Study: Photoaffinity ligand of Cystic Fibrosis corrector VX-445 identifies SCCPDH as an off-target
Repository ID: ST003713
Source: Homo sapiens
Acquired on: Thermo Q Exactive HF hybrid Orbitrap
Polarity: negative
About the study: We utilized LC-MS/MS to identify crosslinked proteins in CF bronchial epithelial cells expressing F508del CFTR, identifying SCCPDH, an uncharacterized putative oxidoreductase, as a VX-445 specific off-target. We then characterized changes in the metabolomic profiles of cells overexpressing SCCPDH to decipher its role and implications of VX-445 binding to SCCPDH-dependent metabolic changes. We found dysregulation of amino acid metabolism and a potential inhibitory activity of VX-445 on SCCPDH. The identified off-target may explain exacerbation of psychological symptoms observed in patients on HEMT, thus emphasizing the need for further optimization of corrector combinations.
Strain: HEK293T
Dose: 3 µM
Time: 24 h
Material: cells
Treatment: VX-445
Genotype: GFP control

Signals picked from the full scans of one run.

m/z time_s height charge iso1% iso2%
569.024 164 2.6e4 - - -
189.057 165 2.3e5 - - -
836.540 165 6.3e4 - - -
204.791 165 4.6e4 - - -
301.012 165 4.3e4 - - -
208.786 165 2.5e4 - - -
429.000 165 2.5e4 - - -
408.992 165 2.3e4 - - -
321.018 165 3.0e4 - - -
417.000 165 2.7e4 - - -
269.005 165 2.5e4 - - -
180.812 165 2.3e4 - - -
326.989 165 2.6e4 - - -
499.021 165 2.2e4 - - -
187.048 165 4.8e4 - - -
206.789 165 4.2e4 - - -
240.990 165 3.1e4 - - -
289.012 165 2.7e4 - - -
379.002 165 2.2e4 - - -
835.537 166 1.1e5 - - -
863.568 166 1.2e5 - - -
176.817 166 5.1e4 - - -
529.031 166 2.8e4 - - -
317.007 166 4.1e4 - - -
479.015 166 2.2e4 - - -
88.040 167 2.2e5 - - -
242.064 167 4.2e4 - - -
440.998 167 2.5e4 - - -
828.564 167 2.4e4 - - -
386.990 167 2.4e4 - - -
187.941 167 4.4e4 - - -
271.001 167 2.3e4 - - -
140.986 168 4.6e4 - - -
188.061 168 1.8e5 - - -
369.035 168 2.4e4 - - -
136.862 168 2.6e4 - - -
563.016 168 2.4e4 - - -
406.997 168 2.2e4 - - -
349.013 168 3.8e4 - - -
545.025 168 2.3e4 - - -
397.030 169 2.4e4 - - -
445.031 169 2.5e4 - - -
136.862 170 3.3e4 - - -
128.996 170 2.9e4 - - -
191.073 170 2.6e4 - - -
288.992 170 2.2e4 - - -
134.046 170 1.4e5 - - -
160.842 171 1.9e5 - - -
106.040 172 1.6e5 - - -
180.917 172 2.5e4 - - -
232.932 172 2.5e4 - - -
208.984 173 2.4e4 - - -
403.001 173 2.4e4 - - -
134.046 173 1.7e5 1 8 -
178.920 174 6.3e4 - - -
162.838 174 2.1e5 - - -
164.835 174 6.9e4 - - -
135.026 174 5.9e4 - - -
313.052 174 3.5e4 - - -
132.867 175 1.7e5 - - -
136.862 175 4.8e4 - - -
141.867 175 2.8e4 - - -
187.860 175 5.9e4 - - -
106.041 176 5.4e4 - - -
106.041 177 7.9e4 - - -
189.857 177 4.0e4 - - -
134.046 177 1.7e5 - - -
162.022 177 6.6e4 - - -
160.841 178 2.2e5 - - -
189.033 178 5.1e4 - - -
106.040 180 1.9e5 - - -
174.001 180 4.5e4 - - -
83.025 180 3.0e4 - - -
160.061 180 1.1e5 - - -
265.083 180 9.5e4 - - -
146.965 181 2.5e4 - - -
160.061 182 2.0e5 1 6 -
115.020 182 1.0e5 - - -
106.040 184 4.7e4 - - -
106.040 186 7.6e4 - - -
192.033 186 3.5e4 - - -
306.058 187 8.4e4 - - -
146.982 187 4.1e4 - - -
106.041 188 1.2e5 - - -
90.028 188 2.1e5 - - -
269.026 189 2.3e4 - - -
334.097 189 4.0e4 - - -
279.039 190 2.0e5 - - -
281.036 191 6.4e4 1 14 -
244.065 191 2.2e4 - - -
357.055 191 4.9e4 - - -
243.062 192 2.2e5 - - -
289.068 192 5.5e4 - - -
162.041 193 3.7e4 - - -
112.051 194 3.7e4 - - -
106.040 194 1.1e5 - - -
266.090 196 3.4e4 - - -
304.063 197 6.6e4 - - -
331.078 197 5.8e4 1 13 -
175.024 197 3.1e4 - - -
329.085 198 6.2e4 - - -
106.041 198 5.2e4 - - -
302.066 199 2.0e5 - - -
354.106 199 1.3e5 1 19 -
230.959 199 2.6e4 - - -
201.088 199 3.5e4 - - -
106.041 200 5.3e4 - - -
380.082 200 3.1e4 - - -
154.996 200 3.0e4 - - -
303.069 200 2.4e4 - - -
197.006 200 5.6e4 - - -
199.022 201 1.1e5 - - -
106.041 201 7.2e4 - - -
88.012 203 3.2e4 - - -
200.986 203 3.1e4 - - -
148.007 204 2.3e4 - - -
261.088 204 2.2e5 1 10 5
151.025 204 1.7e5 - - -
171.946 207 3.3e4 - - -
106.041 207 7.1e4 - - -
75.009 213 4.7e4 - - -
106.041 214 1.3e5 - - -
157.036 214 2.2e5 - - -
114.030 214 2.4e4 - - -
106.041 216 6.8e4 - - -
106.041 217 7.8e4 - - -
173.045 220 7.2e4 - - -
89.025 220 3.1e4 - - -
146.965 222 3.5e4 - - -
106.041 224 4.5e4 - - -
307.112 226 4.7e4 1 22 -
142.050 227 3.2e4 - - -
116.034 229 2.6e4 - - -
282.156 230 3.3e4 - - -
106.040 230 7.9e4 - - -
245.114 230 4.1e4 - - -
238.129 230 2.5e4 - - -
224.999 231 4.1e4 - - -
157.011 232 1.8e5 - - -
194.103 232 1.9e5 - - -
106.040 232 6.1e4 - - -
115.020 232 3.1e4 - - -
248.960 233 2.4e4 - - -
187.047 233 2.7e4 - - -
104.995 233 2.2e4 - - -
186.922 233 2.4e4 - - -
94.981 234 8.2e4 - - -
180.973 234 3.2e4 - - -
174.001 234 1.1e5 - - -
146.938 234 7.4e4 - - -
146.923 234 3.0e4 - - -
192.928 234 3.2e4 - - -
164.996 234 2.6e4 - - -
190.993 234 2.4e4 - - -
174.955 234 2.2e4 - - -
189.931 234 2.2e4 - - -
301.012 235 3.4e4 - - -
190.928 235 1.2e5 - - -
259.001 235 7.5e4 - - -
132.990 236 2.4e4 - - -
281.136 236 2.2e4 - - -
351.009 236 4.8e4 - - -
337.029 236 4.1e4 - - -
212.998 236 2.5e4 - - -
134.864 236 1.5e5 - - -
286.996 236 3.3e4 - - -
235.926 237 4.7e4 - - -
247.000 237 2.9e4 - - -
303.007 237 2.7e4 - - -
135.006 237 2.7e4 - - -
365.024 237 2.5e4 - - -
208.072 237 6.4e4 - - -
395.014 237 2.3e4 - - -
219.068 237 6.4e4 - - -
209.004 237 5.7e4 - - -
417.017 237 2.6e4 - - -
212.997 237 2.5e4 - - -
215.023 237 1.0e5 - - -
419.032 237 3.1e4 - - -
202.993 237 2.8e4 - - -
211.082 237 2.4e4 - - -
144.991 238 8.3e4 - - -
136.862 238 7.6e4 - - -
241.010 238 7.0e4 - - -
144.029 238 3.1e4 - - -
94.995 238 9.4e4 - - -
305.023 238 4.5e4 - - -
223.020 238 3.5e4 - - -
140.985 238 2.7e4 - - -
92.996 238 1.4e5 - - -
170.987 238 6.6e4 - - -
145.050 238 4.3e4 - - -
369.035 238 2.7e4 - - -
107.025 239 5.8e4 - - -
144.041 239 5.2e4 - - -
146.987 239 4.9e4 - - -
98.907 239 3.0e4 - - -
238.995 239 2.5e4 - - -
167.055 239 1.2e5 - - -
127.000 239 4.4e4 - - -
